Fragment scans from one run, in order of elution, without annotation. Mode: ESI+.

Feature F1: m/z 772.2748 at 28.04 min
top (50-100%)	184.0737, 239.0951, 295.1037
high (15-50%)	221.0858, 369.1216
mid (4-15%)	90.9631, 221.7727, 225.0434, 299.0621, 427.8688, 525.6437, 599.4809, 723.8046, 723.9319

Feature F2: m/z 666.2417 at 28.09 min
top (50-100%)	572.3077, 630.2662
high (15-50%)	184.0732, 550.3281
mid (4-15%)	98.8520, 200.0138, 309.1064

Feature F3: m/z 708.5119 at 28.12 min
top (50-100%)	184.0735, 607.3915, 663.4536
high (15-50%)	551.3261
low (0-4%)	487.9014, 553.3984

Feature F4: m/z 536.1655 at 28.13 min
top (50-100%)	299.0618
high (15-50%)	415.0363, 503.1081
mid (4-15%)	167.0560, 184.0739, 239.0949, 281.0518, 359.0294
low (0-4%)	149.0453, 223.0646, 518.4866, 519.1425

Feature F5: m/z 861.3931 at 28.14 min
top (50-100%)	184.0735, 767.4587
high (15-50%)	71.0230, 745.4776, 825.4124
mid (4-15%)	71.0188, 185.0777

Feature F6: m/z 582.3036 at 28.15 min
top (50-100%)	184.0735
high (15-50%)	582.3068

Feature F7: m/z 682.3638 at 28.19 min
top (50-100%)	184.0741, 637.3040
mid (4-15%)	156.8000, 284.7924, 337.7964, 566.3023, 581.2441, 588.2822

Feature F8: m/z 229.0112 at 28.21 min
top (50-100%)	229.0114
high (15-50%)	71.1482
mid (4-15%)	71.1442
low (0-4%)	105.2661, 111.3456, 128.3178, 130.5056, 159.3018, 175.6234

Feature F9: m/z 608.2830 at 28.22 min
top (50-100%)	572.3065
high (15-50%)	184.0734
mid (4-15%)	550.3239
low (0-4%)	552.3325

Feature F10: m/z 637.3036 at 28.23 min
top (50-100%)	581.2434, 637.3061
high (15-50%)	184.0737
mid (4-15%)	525.1835
low (0-4%)	94.0697

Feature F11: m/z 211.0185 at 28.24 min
top (50-100%)	173.0031, 211.0187
mid (4-15%)	149.0585, 154.9923
low (0-4%)	84.8726

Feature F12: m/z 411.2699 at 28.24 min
top (50-100%)	155.0105, 394.2434
high (15-50%)	156.0146, 240.2410
mid (4-15%)	205.1178, 239.2388, 328.1313
low (0-4%)	75.9059, 95.0865, 137.1327, 155.1827, 168.0696

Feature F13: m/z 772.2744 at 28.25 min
top (50-100%)	184.0735
high (15-50%)	239.0947, 295.1044, 369.1227
mid (4-15%)	221.0851, 299.0641, 723.9579
low (0-4%)	185.0760, 225.0433, 313.1128

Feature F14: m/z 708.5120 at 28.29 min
top (50-100%)	184.0734, 607.3920, 663.4546
high (15-50%)	551.3300
mid (4-15%)	185.0773

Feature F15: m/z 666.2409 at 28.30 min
top (50-100%)	184.0733, 572.3069, 630.2646
high (15-50%)	550.3281
mid (4-15%)	127.8999, 133.9526
low (0-4%)	124.8578

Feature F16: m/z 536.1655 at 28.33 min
top (50-100%)	299.0621
high (15-50%)	71.0184, 71.0229, 184.0730, 415.0367, 503.1075
mid (4-15%)	149.0452, 167.0557, 239.0955, 281.0520, 359.0294
low (0-4%)	280.2647, 297.0826, 419.0862

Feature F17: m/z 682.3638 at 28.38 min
top (50-100%)	184.0736
high (15-50%)	581.2423, 637.3044
mid (4-15%)	130.8417, 588.2850
low (0-4%)	73.0084, 94.0370, 257.1408

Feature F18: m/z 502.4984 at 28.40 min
top (50-100%)	502.4988
high (15-50%)	184.0741, 264.2681
mid (4-15%)	351.1491, 398.7132
low (0-4%)	250.1803

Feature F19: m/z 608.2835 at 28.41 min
top (50-100%)	572.3066
high (15-50%)	184.0732
mid (4-15%)	550.3271

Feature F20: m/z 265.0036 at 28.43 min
top (50-100%)	256.0033, 265.0037
mid (4-15%)	223.9768, 241.9876
low (0-4%)	237.9919

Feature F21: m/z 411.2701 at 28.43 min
top (50-100%)	155.0106, 394.2443
high (15-50%)	240.2396
mid (4-15%)	156.0144, 184.0737
low (0-4%)	216.9243, 239.2374, 262.2508, 349.1010, 390.7180

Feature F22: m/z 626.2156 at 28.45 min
top (50-100%)	184.0739
high (15-50%)	355.0692, 371.1027
mid (4-15%)	205.8810, 223.0643, 286.7079, 315.0055, 359.0302, 429.0908, 439.8046, 513.6802, 555.6714, 588.2727, 608.5231

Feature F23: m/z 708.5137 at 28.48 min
top (50-100%)	184.0735
high (15-50%)	607.3906, 663.4540
mid (4-15%)	185.0768, 551.3295

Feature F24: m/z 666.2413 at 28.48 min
top (50-100%)	184.0734, 572.3062
high (15-50%)	70.9731, 70.9775, 550.3232, 630.2648
mid (4-15%)	185.0775, 598.0336
low (0-4%)	108.9615, 144.0777, 147.8502, 201.8148

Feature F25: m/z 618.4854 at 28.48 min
top (50-100%)	184.0735, 264.2688, 572.3069
high (15-50%)	502.4980, 520.5073, 600.4728
low (0-4%)	185.0769, 358.1766, 442.0025

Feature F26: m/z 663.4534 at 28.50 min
top (50-100%)	184.0736, 551.3303, 607.3910
mid (4-15%)	185.0759, 495.2660, 663.4511
low (0-4%)	432.6512, 582.3872

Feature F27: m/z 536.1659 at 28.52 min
top (50-100%)	184.0735, 299.0616
high (15-50%)	167.0558, 415.0376, 503.1060
mid (4-15%)	149.0448, 281.0519, 359.0286, 519.1370
low (0-4%)	51.0811, 104.1079, 149.9454, 280.2638, 365.3631

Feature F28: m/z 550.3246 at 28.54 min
top (50-100%)	184.0735, 264.2692, 488.3495
high (15-50%)	390.3726, 408.3833
mid (4-15%)	142.9487, 185.0771, 407.2093, 495.2682
low (0-4%)	267.8015, 540.0833

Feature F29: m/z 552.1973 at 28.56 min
top (50-100%)	184.0734
mid (4-15%)	265.2722, 355.0704, 371.1003, 409.3867, 489.3537
low (0-4%)	223.0645, 359.0279

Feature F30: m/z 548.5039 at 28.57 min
top (50-100%)	149.0599, 184.0735
high (15-50%)	107.0496, 167.0701, 419.3531
low (0-4%)	106.9096, 185.0767, 250.7784, 312.6751

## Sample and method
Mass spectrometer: Q Exactive
Material: lipid standard mix
Method: reverse phase LC, Q Exactive, positive mode
Run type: standard
Title: MetaboLights MTBLS378 - GNPS FDR-controlled metabolite annotation for high-resolution imaging mass spectrometry imaging MS (LC-MS assay)
